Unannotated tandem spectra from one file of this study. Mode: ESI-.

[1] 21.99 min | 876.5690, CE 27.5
61.9883	100
98.3347	1

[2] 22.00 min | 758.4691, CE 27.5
61.9883	100
98.3342	1

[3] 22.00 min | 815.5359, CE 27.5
61.9883	100
75.0087	2
125.0975	1
151.1128	1
169.1234	3
171.1030	2
255.2331	6
279.2331	5
281.2498	1

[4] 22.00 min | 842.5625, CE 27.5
61.9883	100

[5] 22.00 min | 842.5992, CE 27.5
61.9883	100

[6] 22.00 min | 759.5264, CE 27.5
61.9883	100
72.9930	1
87.0089	1
125.0974	1
171.1028	3
255.2334	3
279.2332	1
281.2498	2

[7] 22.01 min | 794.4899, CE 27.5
61.9883	100
72.9932	1
125.0973	2
171.1028	1
255.2325	2
256.2375	1

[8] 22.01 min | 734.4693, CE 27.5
61.9883	100
76.9703	1
80.9337	1
139.8844	1
173.9224	1
360.4039	1
477.4006	1

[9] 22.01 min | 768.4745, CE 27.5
61.9883	100
98.3346	2

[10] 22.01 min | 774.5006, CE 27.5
61.9883	100

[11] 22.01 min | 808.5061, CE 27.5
61.9883	100

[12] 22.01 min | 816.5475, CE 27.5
61.9883	100

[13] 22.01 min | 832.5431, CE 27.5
61.9883	100
255.2322	2
279.2326	2

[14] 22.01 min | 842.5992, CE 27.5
61.9883	100

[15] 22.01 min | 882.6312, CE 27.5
61.9883	100

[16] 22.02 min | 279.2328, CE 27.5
206.9885	2
261.2229	1
279.2328	100

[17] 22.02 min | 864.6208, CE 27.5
61.9883	100
72.9931	2
98.3345	2
115.9208	1

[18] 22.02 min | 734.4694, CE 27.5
61.9883	100

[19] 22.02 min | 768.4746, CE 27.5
61.9883	100

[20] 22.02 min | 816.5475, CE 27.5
61.9883	100
98.3365	1

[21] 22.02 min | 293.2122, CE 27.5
71.0500	5
293.2121	100

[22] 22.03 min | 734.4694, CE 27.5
61.9883	100

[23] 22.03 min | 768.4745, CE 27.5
61.9883	100
98.3342	1

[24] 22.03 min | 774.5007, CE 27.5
61.9883	100
98.3342	2

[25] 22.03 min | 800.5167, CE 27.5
61.9883	100
98.3337	2

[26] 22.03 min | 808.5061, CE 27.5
61.9883	100

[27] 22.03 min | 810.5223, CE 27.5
61.9883	100

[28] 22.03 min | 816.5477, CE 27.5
61.9883	100

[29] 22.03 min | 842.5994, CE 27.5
61.9883	100
98.3345	1

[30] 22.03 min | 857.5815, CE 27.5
61.9883	100
75.0087	2
